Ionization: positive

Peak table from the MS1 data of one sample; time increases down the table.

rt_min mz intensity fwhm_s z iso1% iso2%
8.57 184.989 4.0e1 4 - - -
8.57 139.989 1.7e1 3 - - -
8.57 130.007 1.3e1 3 - - -
8.59 112.019 6.9e1 2 - - -
8.59 100.514 2.9e1 4 - - -
8.59 387.174 1.0e1 5 - - -
8.62 139.994 1.8e1 4 - - -
8.62 130.004 1.3e1 4 - - -
8.62 195.986 6.1e0 5 - - -
8.63 141.962 6.4e1 5 - - -
8.63 172.978 1.8e1 5 - - -
8.63 167.978 6.1e0 5 - - -
8.63 102.029 1.2e1 5 - - -
8.64 110.020 5.0e1 4 - - -
8.64 113.016 1.8e1 5 - - -
8.64 110.509 3.0e0 4 - - -
8.65 131.966 6.1e0 4 - - -
8.66 158.009 2.9e1 4 - - -
8.66 241.880 2.9e1 8 - - -
8.67 258.911 1.8e1 4 - - -
8.68 112.521 1.9e1 9 - - -
8.68 115.963 1.5e1 4 - - -
8.68 100.510 2.4e1 7 - - -
8.72 172.984 2.5e1 4 - - -
8.72 113.015 1.6e1 5 - - -
8.72 143.050 9.9e0 4 - - -
8.72 112.965 9.6e0 4 - - -
8.72 176.969 8.1e0 4 - - -
8.74 111.517 2.7e1 5 - - -
8.74 158.001 3.4e1 7 - - -
8.74 129.040 8.4e0 8 - - -
8.74 131.978 7.1e0 4 - - -
8.76 100.505 2.9e1 7 - - -
8.79 113.965 5.9e1 11 - - -
8.79 208.945 9.1e0 5 - - -
8.79 171.994 2.6e1 7 - - -
8.80 111.521 2.8e1 3 - - -
8.81 128.954 5.6e1 11 - - -
8.82 126.965 9.4e0 3 - - -
8.82 101.084 6.2e0 4 - - -
8.83 111.971 1.1e1 4 - - -
8.83 110.514 7.1e0 5 - - -
8.84 140.993 1.8e1 7 - - -
8.84 199.986 1.2e1 4 - - -
8.84 174.968 5.1e0 4 - - -
8.84 102.046 4.1e0 5 - - -
8.85 141.963 7.1e1 10 - - -
8.85 140.006 1.4e1 4 - - -
8.86 236.934 1.5e1 3 - - -
8.86 100.016 6.9e0 3 - - -
8.87 146.974 7.1e0 6 - - -
8.88 110.020 5.4e1 22 - - -
8.88 184.986 4.7e1 3 - - -
8.88 102.022 1.8e1 5 - - -
8.89 172.976 1.8e1 4 - - -
8.90 282.927 7.1e0 5 - - -
8.90 111.525 3.6e1 7 - - -
8.92 290.281 5.1e0 5 - - -
8.95 114.960 7.1e0 6 - - -
8.95 100.511 2.8e1 11 - - -
8.96 182.992 3.3e1 4 - - -
8.96 140.955 7.1e0 4 - - -
8.96 286.874 6.1e0 4 - - -
8.97 129.045 1.0e1 6 - - -
8.98 159.962 2.5e1 4 - - -
8.99 141.959 6.9e1 7 - - -
8.99 236.953 1.5e1 3 - - -
8.99 130.011 1.2e1 4 - - -
9.00 113.031 8.1e0 3 - - -
9.01 110.015 4.2e1 4 - - -
9.01 171.996 2.7e1 5 - - -
9.01 111.978 1.2e1 3 - - -
9.02 130.003 1.3e1 6 - - -
9.02 102.092 8.1e0 4 - - -
9.02 110.515 8.1e0 3 - - -
9.03 101.069 1.5e1 6 - - -
9.03 169.983 1.3e1 4 - - -
9.03 468.184 1.1e1 2 - - -
9.03 242.881 8.1e0 7 - - -
9.04 144.986 5.1e0 6 - - -
9.05 121.066 7.2e1 12 - - -
9.05 430.216 5.1e0 3 - - -
9.06 411.165 2.6e1 6 - - -
9.07 467.224 8.6e1 9 - - -
9.07 105.074 5.9e1 4 - - -
9.07 111.525 3.1e1 5 - - -
9.08 235.002 9.2e0 4 - - -
9.10 113.964 5.0e1 5 - - -
9.11 141.962 5.5e1 5 - - -
9.12 475.238 9.1e0 4 - - -
9.12 488.098 9.1e0 6 - - -
9.12 489.100 2.1e1 6 - - -
9.13 404.211 7.8e1 5 - - -
9.14 100.508 2.3e1 6 - - -
9.14 172.977 1.8e1 4 - - -
9.15 487.099 3.8e1 6 - - -
9.15 281.116 1.8e1 3 - - -
9.16 111.517 2.4e1 6 - - -
9.17 105.072 6.9e1 6 - - -
9.17 128.957 3.9e1 4 - - -
